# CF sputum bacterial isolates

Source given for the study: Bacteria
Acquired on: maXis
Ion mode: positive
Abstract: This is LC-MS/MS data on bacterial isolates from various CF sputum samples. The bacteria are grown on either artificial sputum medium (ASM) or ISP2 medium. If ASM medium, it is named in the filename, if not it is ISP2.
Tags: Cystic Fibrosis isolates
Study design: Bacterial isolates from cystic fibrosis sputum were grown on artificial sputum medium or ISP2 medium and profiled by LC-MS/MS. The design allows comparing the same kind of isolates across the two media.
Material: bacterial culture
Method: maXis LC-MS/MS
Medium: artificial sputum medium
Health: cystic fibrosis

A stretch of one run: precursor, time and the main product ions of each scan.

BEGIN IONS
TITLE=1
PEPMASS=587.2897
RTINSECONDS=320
561.812 20
503.264 20
439.218 20
438.235 28
438.196 22
437.195 100
437.132 26
385.244 19
328.845 21
325.283 25
310.874 23
302.305 28
259.276 24
252.997 19
236.133 28
233.083 21
210.905 25
173.072 100
143.098 22
143.072 24
129.980 22
120.071 22
END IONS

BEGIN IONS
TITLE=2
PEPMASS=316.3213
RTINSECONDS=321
316.319 100
314.269 25
300.298 30
297.224 28
270.285 38
261.173 28
256.949 28
256.260 46
244.180 28
234.132 25
176.053 34
136.998 29
135.079 34
133.061 36
118.059 26
109.985 23
106.080 71
104.043 25
99.970 30
98.982 22
97.092 32
95.080 30
END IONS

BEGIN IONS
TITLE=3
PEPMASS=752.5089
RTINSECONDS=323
750.896 7
723.146 6
605.103 6
569.121 5
562.991 6
454.170 7
439.197 15
438.249 7
438.195 21
437.191 100
437.127 7
436.379 9
435.868 6
414.836 6
340.290 7
337.276 6
336.250 6
332.942 7
286.272 6
284.024 6
226.945 6
184.070 6
END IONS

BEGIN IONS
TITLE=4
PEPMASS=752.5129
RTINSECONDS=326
749.393 7
693.565 10
646.118 7
600.249 9
481.087 7
453.170 18
449.417 8
442.988 9
438.196 32
438.152 10
437.192 100
413.254 7
388.888 10
374.176 10
352.143 9
349.230 9
345.104 12
340.271 9
337.145 9
322.083 12
294.883 7
216.916 8
END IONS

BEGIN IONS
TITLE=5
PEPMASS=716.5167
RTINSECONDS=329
655.109 8
641.770 7
543.288 8
440.194 8
438.187 7
437.194 28
436.188 7
378.065 7
336.761 8
315.932 9
303.304 29
302.340 8
302.301 100
302.260 8
300.195 8
281.168 7
255.217 7
253.156 7
216.816 9
147.100 7
144.042 10
107.964 10
END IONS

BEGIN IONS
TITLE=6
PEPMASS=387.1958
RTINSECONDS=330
358.266 11
346.346 11
345.137 10
340.334 11
333.136 11
331.127 11
328.319 100
328.228 12
305.690 11
299.206 20
288.190 15
286.184 12
284.291 100
267.214 11
266.281 13
193.097 11
175.010 46
166.964 13
146.114 10
132.098 18
119.079 11
102.086 11
END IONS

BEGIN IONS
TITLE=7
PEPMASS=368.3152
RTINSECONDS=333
368.313 100
353.308 11
335.185 13
326.712 19
322.111 14
317.075 12
293.221 11
287.964 11
272.199 11
268.262 10
222.941 12
222.089 15
221.150 12
209.039 12
199.047 11
171.110 14
160.062 11
156.072 11
123.112 11
121.061 11
116.065 17
111.152 11
END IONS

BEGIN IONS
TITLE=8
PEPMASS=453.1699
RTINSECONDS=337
451.210 60
433.241 56
429.317 56
427.283 56
388.213 62
366.004 60
322.343 57
311.251 100
303.145 68
292.893 62
272.926 59
261.128 57
248.232 61
219.210 61
184.068 65
173.018 60
167.033 70
140.037 54
120.042 66
113.063 57
113.014 63
109.056 73
END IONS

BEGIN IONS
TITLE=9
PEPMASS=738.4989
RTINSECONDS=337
619.225 6
590.133 6
576.066 5
564.502 6
555.847 6
481.933 7
440.214 5
439.194 16
438.195 55
437.190 100
425.939 5
414.005 5
413.686 5
374.780 7
367.150 5
359.848 6
351.870 5
324.283 9
263.916 6
234.159 8
220.931 6
148.940 5
END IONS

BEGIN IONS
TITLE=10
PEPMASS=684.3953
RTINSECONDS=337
592.857 19
582.795 24
544.624 26
438.197 24
437.188 73
413.345 21
412.339 43
326.076 22
316.186 19
302.287 18
277.059 17
273.205 26
272.290 86
272.197 100
271.190 17
270.181 89
270.050 18
261.028 18
253.070 22
201.104 18
129.142 25
105.060 19
END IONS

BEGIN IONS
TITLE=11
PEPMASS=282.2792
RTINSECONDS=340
256.120 39
216.913 34
212.102 25
200.924 22
200.104 24
199.087 22
198.085 44
186.079 43
185.081 24
184.078 22
183.798 39
173.073 38
172.071 83
160.068 28
159.061 100
151.111 26
149.010 22
147.076 40
130.057 24
129.062 30
100.071 24
93.063 26
END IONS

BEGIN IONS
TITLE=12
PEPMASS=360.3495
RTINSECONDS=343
360.347 83
357.257 45
345.321 59
342.249 42
336.315 40
333.329 70
323.223 39
298.308 100
293.006 42
261.225 36
260.158 48
256.254 41
246.199 42
228.982 38
215.068 45
214.984 50
212.134 36
184.065 49
150.107 69
149.016 53
122.063 44
109.070 36
END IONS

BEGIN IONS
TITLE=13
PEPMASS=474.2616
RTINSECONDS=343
455.392 38
434.200 31
431.215 49
422.408 31
414.253 36
360.355 30
337.097 38
335.273 35
333.883 33
311.254 73
269.002 36
253.130 34
251.156 34
249.183 36
211.107 30
194.995 36
191.852 30
191.021 32
182.011 31
135.111 34
120.961 100
75.930 31
END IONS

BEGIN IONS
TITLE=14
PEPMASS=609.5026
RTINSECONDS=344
606.431 8
606.382 10
539.331 10
516.155 10
453.251 12
340.275 8
339.304 44
338.302 100
337.225 9
337.115 9
337.075 10
328.293 9
310.172 9
296.257 9
294.180 29
292.168 9
283.776 10
264.263 9
251.717 10
196.058 9
194.124 9
104.098 13
END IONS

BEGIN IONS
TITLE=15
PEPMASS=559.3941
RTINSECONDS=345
459.105 7
455.188 8
437.190 16
376.252 7
339.090 7
338.299 12
289.196 18
288.913 11
288.193 89
286.312 8
278.205 6
273.200 17
272.197 100
272.160 6
270.180 12
228.040 7
184.072 8
172.100 7
143.913 7
122.999 8
89.947 6
77.078 8
END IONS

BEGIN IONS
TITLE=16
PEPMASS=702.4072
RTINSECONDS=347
673.805 7
500.157 8
451.189 6
443.174 6
438.188 9
437.187 15
412.331 6
377.855 6
339.328 14
338.299 41
290.198 6
289.198 10
288.190 100
279.818 6
232.035 6
218.916 6
185.079 9
184.095 7
184.068 38
174.878 6
156.993 6
122.032 6
END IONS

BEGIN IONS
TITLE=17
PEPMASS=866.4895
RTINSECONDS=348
752.067 18
665.070 21
496.227 25
455.353 32
455.162 20
455.022 20
454.225 23
454.171 43
453.279 48
453.229 23
453.163 67
452.674 21
452.276 100
451.206 66
435.263 22
434.264 34
430.740 24
391.226 22
311.255 66
226.949 26
200.977 29
194.903 23
END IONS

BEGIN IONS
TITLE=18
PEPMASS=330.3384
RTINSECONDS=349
315.259 36
313.320 36
312.320 100
301.122 44
294.827 43
290.762 36
285.302 39
270.282 48
270.246 47
216.166 36
197.909 34
172.110 44
154.997 41
149.105 40
141.030 33
138.092 41
121.067 42
106.077 33
102.091 38
97.059 35
95.078 67
88.066 67
END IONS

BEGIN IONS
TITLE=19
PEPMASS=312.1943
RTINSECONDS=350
310.313 22
296.287 44
286.106 25
258.287 25
198.092 26
188.068 24
187.054 24
186.051 63
185.069 38
184.072 100
176.061 30
172.075 24
162.802 21
160.065 24
158.055 54
146.059 23
145.044 22
132.039 28
131.851 22
100.067 22
99.084 21
57.940 24
END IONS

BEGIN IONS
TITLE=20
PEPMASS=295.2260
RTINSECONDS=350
281.167 20
225.057 15
212.108 17
198.092 15
196.081 19
196.071 15
196.065 24
186.219 15
186.085 26
185.076 29
184.069 61
172.071 69
169.078 18
168.073 14
164.145 15
161.093 17
159.063 100
135.074 15
112.988 17
107.080 17
95.081 14
73.004 13
END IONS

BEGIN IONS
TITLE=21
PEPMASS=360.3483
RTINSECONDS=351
353.173 12
343.338 22
342.340 11
342.229 11
341.247 12
299.312 19
298.307 100
296.781 11
295.124 11
294.369 11
281.130 11
268.167 12
257.261 12
228.223 15
186.122 12
170.935 11
150.102 22
148.981 11
134.990 19
132.100 17
130.077 16
102.089 13
END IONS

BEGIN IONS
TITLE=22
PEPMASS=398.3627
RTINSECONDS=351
398.358 100
396.342 27
375.214 23
364.247 23
347.142 29
338.339 27
337.326 50
336.320 86
271.087 28
262.170 26
250.276 29
196.191 23
196.164 30
184.070 25
159.106 25
133.023 25
128.100 29
120.955 28
119.081 25
116.065 32
115.079 23
95.083 26
END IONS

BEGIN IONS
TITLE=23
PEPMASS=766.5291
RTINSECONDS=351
663.413 7
516.303 5
496.901 6
491.174 5
447.187 6
439.193 5
438.230 7
438.191 24
437.190 100
437.026 6
386.231 5
354.322 6
354.258 5
352.315 43
352.261 5
342.943 5
336.855 5
266.258 5
224.005 6
207.253 5
162.084 5
158.958 5
END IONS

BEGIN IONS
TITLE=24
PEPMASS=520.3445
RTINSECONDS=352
517.304 13
497.297 11
488.309 10
455.345 14
437.186 14
345.129 13
341.685 13
338.197 10
337.260 11
289.164 11
261.247 10
231.112 12
226.942 11
216.989 12
184.068 100
184.011 11
177.180 10
170.161 11
158.059 11
146.072 10
143.003 11
124.989 16
END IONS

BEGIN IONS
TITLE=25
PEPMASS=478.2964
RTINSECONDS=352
437.210 13
343.132 13
338.268 16
337.271 100
306.286 13
275.267 15
275.013 12
239.246 15
213.161 15
198.041 14
184.079 19
172.952 12
165.079 12
136.909 15
136.056 13
135.111 14
133.102 14
128.948 13
121.092 12
109.095 17
107.083 12
98.982 13
END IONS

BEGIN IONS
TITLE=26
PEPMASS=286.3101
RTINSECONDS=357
286.309 91
284.295 44
284.198 46
242.243 46
237.986 44
198.087 50
185.956 60
185.073 44
184.076 44
180.955 43
173.091 62
171.027 45
160.074 44
159.065 100
158.052 44
154.995 44
136.930 44
136.019 42
131.108 41
124.993 43
112.985 49
107.076 42
END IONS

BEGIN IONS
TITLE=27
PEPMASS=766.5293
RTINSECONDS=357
542.323 6
526.703 6
520.344 7
499.264 6
492.463 6
466.097 6
449.981 6
438.261 7
438.194 30
437.193 97
424.975 6
420.116 7
374.356 6
373.175 7
371.160 6
353.353 7
353.320 20
352.316 100
285.114 6
270.152 6
217.077 6
187.196 6
END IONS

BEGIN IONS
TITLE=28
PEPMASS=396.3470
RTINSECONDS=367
396.344 100
394.381 7
382.352 6
381.345 5
353.339 5
351.386 7
351.102 7
338.343 11
337.993 6
278.118 5
223.060 5
199.143 5
189.991 6
184.074 7
180.008 5
136.968 6
123.117 5
122.964 6
121.009 6
120.010 6
118.955 10
116.064 11
END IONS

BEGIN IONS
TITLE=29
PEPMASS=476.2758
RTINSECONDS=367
473.299 32
434.230 47
433.228 81
407.129 30
379.673 32
358.236 53
355.282 29
343.137 32
340.297 32
339.287 58
337.275 29
314.273 48
313.274 100
241.023 35
194.995 44
184.070 30
151.986 36
149.088 28
122.024 49
121.105 31
116.063 33
89.933 35
END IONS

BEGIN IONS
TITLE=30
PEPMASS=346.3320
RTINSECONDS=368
346.328 35
344.354 12
326.342 10
309.172 13
300.315 12
299.311 36
298.310 100
283.307 12
270.280 16
249.145 12
245.799 13
234.220 11
196.081 11
193.908 12
180.060 13
178.887 13
169.094 11
158.014 12
155.998 14
122.077 10
118.081 27
116.063 14
END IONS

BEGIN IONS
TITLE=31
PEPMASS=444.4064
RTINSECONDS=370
444.404 100
441.373 15
440.277 16
425.352 13
387.140 14
383.372 37
382.365 96
364.711 15
343.667 16
339.010 14
338.338 60
331.176 13
326.989 15
312.307 12
309.171 12
294.313 12
291.182 13
290.691 12
184.068 12
176.125 13
147.117 13
114.951 12
END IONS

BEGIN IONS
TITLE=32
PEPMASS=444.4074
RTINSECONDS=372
437.202 19
428.197 17
426.389 21
426.378 24
399.481 22
383.367 29
382.363 75
380.323 15
338.336 100
306.177 16
300.253 15
297.206 15
246.983 17
235.061 16
225.156 18
215.138 18
192.953 14
184.138 16
183.973 18
146.107 15
110.062 16
80.960 16
END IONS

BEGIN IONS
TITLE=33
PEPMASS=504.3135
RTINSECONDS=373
502.282 19
479.303 15
472.493 18
460.248 37
459.248 38
456.143 16
361.271 17
344.272 22
342.333 16
341.075 21
339.287 100
332.290 16
328.830 17
315.967 24
270.269 17
194.998 30
164.153 21
164.002 27
153.120 15
120.959 40
119.083 32
114.994 16
END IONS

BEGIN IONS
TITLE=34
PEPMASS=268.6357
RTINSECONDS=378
246.990 28
244.948 23
233.040 23
232.021 26
228.969 75
214.992 28
213.964 24
211.150 23
210.958 70
195.986 25
193.952 23
190.957 27
185.122 34
178.967 29
172.944 28
170.906 41
159.114 38
154.939 100
136.924 25
128.152 28
121.097 24
120.949 28
END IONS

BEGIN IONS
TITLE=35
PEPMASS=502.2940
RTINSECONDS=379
476.217 10
475.207 9
461.255 9
460.247 27
459.245 100
457.196 8
447.222 7
441.235 17
379.274 13
363.167 7
361.270 7
340.293 23
339.287 17
330.315 7
194.998 14
191.178 7
184.071 8
165.005 7
145.993 7
135.109 11
120.958 13
109.091 7
END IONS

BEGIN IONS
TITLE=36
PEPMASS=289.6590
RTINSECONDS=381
287.310 49
261.161 50
252.008 55
244.131 57
241.103 52
240.096 99
230.010 49
229.977 49
224.098 60
211.020 50
192.951 79
167.036 100
163.155 70
159.052 49
158.032 54
124.994 58
113.991 49
113.050 49
112.983 59
96.080 52
77.984 58
49.984 46
END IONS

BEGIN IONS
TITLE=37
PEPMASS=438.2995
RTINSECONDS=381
364.269 21
363.031 26
326.214 29
293.082 23
285.294 32
281.158 28
269.293 25
267.291 39
266.278 100
264.244 21
251.743 21
228.986 21
218.052 24
198.114 26
159.072 24
139.067 23
133.081 23
132.023 21
121.092 24
114.047 22
110.066 26
105.874 24
END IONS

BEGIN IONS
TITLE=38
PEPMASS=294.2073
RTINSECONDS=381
277.070 14
265.014 12
221.121 20
203.100 33
193.120 13
180.104 17
179.102 99
178.933 13
176.073 12
175.108 16
166.053 21
165.050 33
163.069 14
162.093 31
161.091 100
160.856 13
156.070 13
137.056 23
121.059 14
104.104 13
57.983 13
45.927 18
END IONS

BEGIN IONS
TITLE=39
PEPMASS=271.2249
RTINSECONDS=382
255.994 52
255.126 15
254.237 71
247.738 100
209.011 74
186.090 87
172.953 74
161.950 53
158.921 74
133.098 48
107.046 85
104.098 76
95.080 97
80.869 18
79.927 55
END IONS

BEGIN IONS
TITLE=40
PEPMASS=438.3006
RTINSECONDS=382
421.162 23
401.168 26
400.855 26
379.219 22
364.260 27
355.230 28
339.219 23
294.114 23
284.287 40
274.173 27
267.282 39
266.280 100
240.094 23
222.054 23
219.196 32
203.862 33
196.934 25
184.071 25
158.032 23
121.094 23
119.989 23
98.976 25
END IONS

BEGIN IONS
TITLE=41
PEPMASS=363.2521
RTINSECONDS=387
348.155 14
347.969 21
345.302 20
331.234 20
327.187 17
320.289 19
313.119 15
267.913 19
240.272 15
232.836 21
208.065 20
206.038 14
203.998 21
159.891 18
158.012 27
155.134 16
149.122 14
149.017 100
139.992 14
128.952 21
104.997 17
98.049 22
END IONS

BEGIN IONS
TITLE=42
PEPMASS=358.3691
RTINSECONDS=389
358.366 100
356.321 4
356.208 4
341.370 4
340.353 27
340.234 5
326.328 5
315.345 5
313.320 5
305.732 4
303.218 5
296.326 4
295.751 4
230.242 4
218.784 4
185.106 5
173.125 4
163.069 4
148.077 5
106.079 11
102.084 7
63.090 4
END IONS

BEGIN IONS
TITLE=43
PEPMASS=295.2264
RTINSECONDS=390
293.292 15
238.979 17
217.156 15
213.920 13
200.107 14
199.092 24
198.087 41
193.089 18
186.088 36
185.079 77
184.070 100
174.889 15
172.067 23
168.077 17
165.118 15
161.091 47
159.061 43
154.063 15
147.070 15
121.091 30
107.076 24
97.055 13
END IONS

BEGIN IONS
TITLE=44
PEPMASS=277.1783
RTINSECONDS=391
261.144 29
257.067 39
255.144 39
238.920 38
236.163 30
235.168 75
233.143 38
219.134 44
217.150 30
209.099 41
181.086 40
181.062 32
180.099 29
179.094 32
172.955 30
168.025 31
149.017 100
143.083 34
128.973 31
123.032 29
106.058 30
56.928 34
END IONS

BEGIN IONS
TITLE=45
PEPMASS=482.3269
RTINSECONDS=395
423.305 24
420.268 10
419.710 10
403.784 11
385.238 11
381.077 10
342.308 24
341.302 100
311.248 10
303.289 11
297.739 13
285.263 13
247.171 10
229.775 10
221.032 12
202.085 12
201.034 10
184.070 25
181.012 11
156.976 12
132.041 13
109.093 10
END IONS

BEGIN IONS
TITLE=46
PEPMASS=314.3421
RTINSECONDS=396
314.341 100
297.334 45
296.333 45
287.708 16
265.124 61
226.149 41
203.085 50
198.083 31
186.082 41
172.077 47
171.121 37
163.082 45
161.088 13
142.993 38
136.114 48
121.057 45
97.057 24
93.063 48
72.026 75
END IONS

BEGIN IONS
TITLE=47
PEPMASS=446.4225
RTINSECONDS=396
446.420 100
444.386 10
443.335 18
437.752 11
428.405 8
408.306 11
386.391 9
385.381 12
384.377 18
382.371 9
378.193 10
342.090 9
341.363 10
340.353 37
332.224 8
275.030 9
252.261 12
241.267 9
225.160 10
204.061 9
184.068 8
144.886 9
END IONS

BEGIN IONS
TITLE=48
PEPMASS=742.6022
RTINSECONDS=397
726.011 5
592.742 5
578.127 6
577.027 6
552.238 6
551.505 5
491.176 5
427.271 5
389.269 6
386.236 9
385.232 44
384.233 5
382.360 23
381.352 29
380.453 5
380.346 100
379.936 5
321.380 6
304.953 5
289.211 6
216.767 5
184.062 5
END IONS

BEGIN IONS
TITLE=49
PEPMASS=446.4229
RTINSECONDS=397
428.400 26
385.379 48
384.382 64
383.372 16
346.209 14
342.369 14
341.362 34
340.353 100
340.073 14
338.190 18
281.345 15
277.232 15
276.097 16
254.293 19
218.757 18
204.090 14
204.055 16
190.145 22
184.072 17
164.069 17
159.059 17
130.062 14
END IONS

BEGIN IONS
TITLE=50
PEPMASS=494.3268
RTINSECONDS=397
492.487 11
460.808 11
433.168 12
389.167 12
385.387 17
374.857 10
354.307 14
353.302 100
336.268 10
322.309 17
308.158 10
298.866 12
265.120 12
242.919 10
232.091 12
220.930 12
219.105 11
184.068 12
182.097 10
165.159 11
135.111 10
125.127 12
END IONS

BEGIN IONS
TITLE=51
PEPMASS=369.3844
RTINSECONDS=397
361.228 13
339.208 11
332.227 11
326.321 12
325.359 12
325.326 20
324.321 100
323.244 12
322.154 20
285.932 13
285.128 14
283.257 11
283.116 11
225.109 10
219.099 14
218.096 14
201.158 11
198.963 11
165.041 13
148.094 11
131.040 11
113.054 12
END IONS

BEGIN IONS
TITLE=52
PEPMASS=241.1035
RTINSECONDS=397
223.125 41
211.121 100
210.102 35
203.127 39
191.087 14
187.019 56
184.103 34
178.991 49
166.858 52
165.059 34
159.067 52
149.001 61
134.977 60
128.943 55
127.044 37
END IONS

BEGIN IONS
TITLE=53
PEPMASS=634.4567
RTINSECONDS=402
634.456 42
551.064 45
397.293 32
365.110 34
359.215 32
315.186 37
293.178 38
292.226 62
291.225 45
270.315 31
260.196 32
247.200 100
221.133 31
209.114 33
187.109 37
184.065 35
177.104 30
165.082 34
134.085 33
133.079 75
131.064 36
119.075 33
END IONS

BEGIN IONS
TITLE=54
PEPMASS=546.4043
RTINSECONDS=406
529.376 35
487.276 44
369.319 32
342.307 49
341.296 58
306.194 30
292.232 45
291.230 45
279.150 31
275.925 31
248.207 36
247.201 89
209.117 31
191.032 32
165.085 52
164.112 34
161.126 31
157.140 31
146.973 52
133.081 100
121.057 77
104.101 53
END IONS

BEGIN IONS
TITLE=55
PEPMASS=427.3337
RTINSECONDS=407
412.300 25
411.301 48
410.303 100
382.293 17
365.294 22
364.299 35
355.317 31
354.363 18
354.313 79
350.281 35
324.324 22
228.982 18
215.909 18
202.077 26
189.027 24
188.067 43
169.075 22
168.076 67
144.073 53
132.075 21
130.057 20
104.106 19
END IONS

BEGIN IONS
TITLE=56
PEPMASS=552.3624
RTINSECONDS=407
552.357 100
550.614 24
511.079 19
411.338 17
382.752 22
344.722 24
327.230 17
327.201 17
325.225 20
316.229 16
296.723 19
285.878 19
283.246 17
282.895 18
253.019 18
228.970 16
193.108 18
169.189 17
165.153 18
158.092 24
147.093 16
98.079 16
END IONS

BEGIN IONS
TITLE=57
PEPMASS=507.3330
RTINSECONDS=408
507.328 100
421.229 3
376.878 3
371.256 4
341.307 6
340.341 3
339.290 10
309.970 3
303.087 3
264.007 3
258.905 3
247.064 3
244.958 3
233.079 4
200.198 9
187.090 4
185.068 3
184.071 5
170.060 3
169.174 3
154.124 3
126.088 3
END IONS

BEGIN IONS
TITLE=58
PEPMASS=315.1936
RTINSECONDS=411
308.017 80
296.321 53
250.950 86
239.006 77
226.085 80
217.094 61
196.872 77
185.997 61
183.132 76
180.952 80
173.122 67
173.020 83
169.148 79
168.086 80
162.051 61
159.114 70
159.061 73
149.131 89
145.089 74
135.109 82
130.046 91
107.076 100
END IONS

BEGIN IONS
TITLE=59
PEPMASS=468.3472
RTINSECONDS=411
465.302 100
452.326 35
406.353 32
401.072 38
397.312 32
385.336 39
382.276 31
355.063 31
328.721 37
312.317 37
287.113 42
273.115 44
265.194 35
247.173 39
231.063 31
228.013 42
210.064 36
198.957 50
184.074 35
181.072 36
151.040 32
97.100 31
END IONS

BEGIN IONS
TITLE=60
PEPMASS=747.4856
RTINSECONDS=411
745.593 7
699.295 7
607.561 6
606.533 10
605.533 12
546.350 9
481.137 8
445.157 7
420.972 6
389.193 8
387.238 9
386.229 21
385.231 100
374.228 7
350.266 7
335.184 8
318.994 6
278.119 7
267.184 6
194.884 6
184.067 6
166.085 7
END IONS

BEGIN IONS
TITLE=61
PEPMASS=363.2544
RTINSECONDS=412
361.250 19
343.224 17
337.242 17
335.002 19
316.989 21
289.156 14
268.297 15
255.036 15
240.296 19
213.030 17
171.076 24
163.068 14
150.021 17
149.990 25
149.018 100
146.989 17
132.071 16
131.016 19
130.998 19
126.119 18
112.102 19
61.053 23
END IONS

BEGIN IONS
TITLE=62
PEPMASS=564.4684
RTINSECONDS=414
564.463 100
561.401 46
561.330 22
558.698 23
508.399 40
495.807 23
423.324 23
421.659 26
397.047 23
379.334 23
371.145 24
327.029 23
326.069 22
297.236 39
295.177 23
293.167 62
277.172 23
270.274 75
250.992 23
184.068 23
165.125 21
115.049 22
END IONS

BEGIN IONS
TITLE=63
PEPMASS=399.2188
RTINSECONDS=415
340.352 35
340.212 23
339.217 59
321.055 26
313.201 23
299.274 58
298.271 100
267.256 25
257.153 27
257.030 23
252.265 23
243.145 25
242.058 25
229.054 26
221.106 26
183.989 24
163.015 22
162.097 28
159.005 36
155.074 21
139.141 24
133.975 21
END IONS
